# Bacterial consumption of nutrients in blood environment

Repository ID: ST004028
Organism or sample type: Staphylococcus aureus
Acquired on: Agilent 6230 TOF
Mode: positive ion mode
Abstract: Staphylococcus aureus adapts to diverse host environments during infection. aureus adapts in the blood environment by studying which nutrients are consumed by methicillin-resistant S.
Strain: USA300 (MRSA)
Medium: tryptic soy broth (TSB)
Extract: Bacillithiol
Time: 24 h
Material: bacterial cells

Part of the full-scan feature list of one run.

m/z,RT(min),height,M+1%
147.112,5.95,1.6e5,-
153.066,5.95,9.9e4,-
104.071,5.96,1.2e7,6
162.115,5.96,2.3e6,-
131.086,5.96,5.4e5,7
136.063,5.96,4.6e5,7
190.135,5.96,1.6e5,10
174.117,5.96,9.5e4,-
176.138,5.96,9.0e4,-
164.128,5.96,8.5e4,-
148.105,5.96,8.1e4,-
130.098,5.98,2.6e6,-
161.095,5.98,5.0e5,-
70.065,5.98,1.3e5,-
260.179,5.98,1.1e5,-
202.126,5.98,1.0e5,-
141.069,5.98,7.0e4,-
175.112,5.98,6.8e4,-
144.117,5.98,6.3e4,-
219.138,5.98,5.8e4,-
208.183,5.98,5.8e4,-
143.119,6.00,1.2e5,-
112.086,6.00,9.8e4,-
241.146,6.00,7.8e4,-
178.138,6.01,1.9e6,12
185.134,6.01,2.3e5,15
387.130,6.01,7.0e4,15
150.129,6.05,5.6e5,12
160.100,6.05,1.0e5,-
116.082,6.05,9.6e4,-
134.032,6.05,9.4e4,-
158.155,6.05,5.8e4,14
273.050,6.05,5.8e4,-
74.096,6.06,4.8e6,5
115.122,6.06,2.8e5,-
118.097,6.06,2.3e5,-
256.173,6.06,1.7e5,14
132.139,6.06,1.7e5,9
128.108,6.06,1.6e5,-
101.072,6.06,1.1e5,-
135.093,6.06,1.1e5,-
124.086,6.06,6.2e4,-
74.060,6.10,2.5e6,4
80.049,6.11,8.5e4,-
270.000,6.13,8.7e4,7
134.020,6.20,6.9e4,5
90.055,6.23,1.8e5,-
131.083,6.23,7.3e4,-
102.128,6.26,5.5e5,8
193.099,6.48,2.7e5,10
234.127,6.48,5.6e4,-
171.116,6.49,5.0e5,9
837.469,6.63,7.1e4,45
498.224,6.63,6.2e4,46
701.498,6.64,3.0e6,41
769.483,6.64,2.0e5,43
430.921,6.68,6.8e4,8
362.934,6.71,7.9e4,6
226.957,6.73,1.9e5,4
294.946,6.73,7.5e4,-
84.081,6.84,1.5e5,-
157.100,7.04,3.7e5,9
179.084,7.04,2.7e5,-
207.065,7.16,6.5e4,-
230.150,7.21,5.7e4,-
158.967,7.31,9.4e4,-
160.037,7.36,1.6e5,7
296.016,7.36,8.3e4,9
116.070,7.38,8.5e5,-
201.066,7.38,7.0e4,10
174.116,7.38,5.8e4,11
70.066,7.41,5.8e4,-
261.098,7.46,5.5e4,-
132.004,7.61,2.0e5,5
202.185,7.61,1.6e5,-
173.033,7.61,1.5e5,-
149.020,7.61,1.3e5,6
90.977,7.64,3.2e5,-
190.049,7.66,1.9e5,-
147.078,7.88,9.1e4,8
145.110,7.98,9.0e4,-
179.088,8.06,7.1e4,-
139.075,8.23,1.7e6,-
122.058,8.28,5.0e6,6
64.016,8.28,2.3e6,3
81.032,8.28,2.0e6,4
163.087,8.28,6.0e5,-
180.103,8.28,4.3e5,-
146.071,8.29,2.6e5,-
105.043,8.31,3.6e6,-
101.073,8.31,7.0e4,-
106.045,8.36,1.9e5,-
205.065,8.36,9.9e4,-
197.119,8.36,9.1e4,-
367.246,8.38,3.2e5,26
246.093,8.38,8.2e4,-
263.108,8.38,5.7e4,-
261.098,8.44,7.4e4,-
130.160,8.46,3.9e5,-
60.054,8.46,1.0e5,-
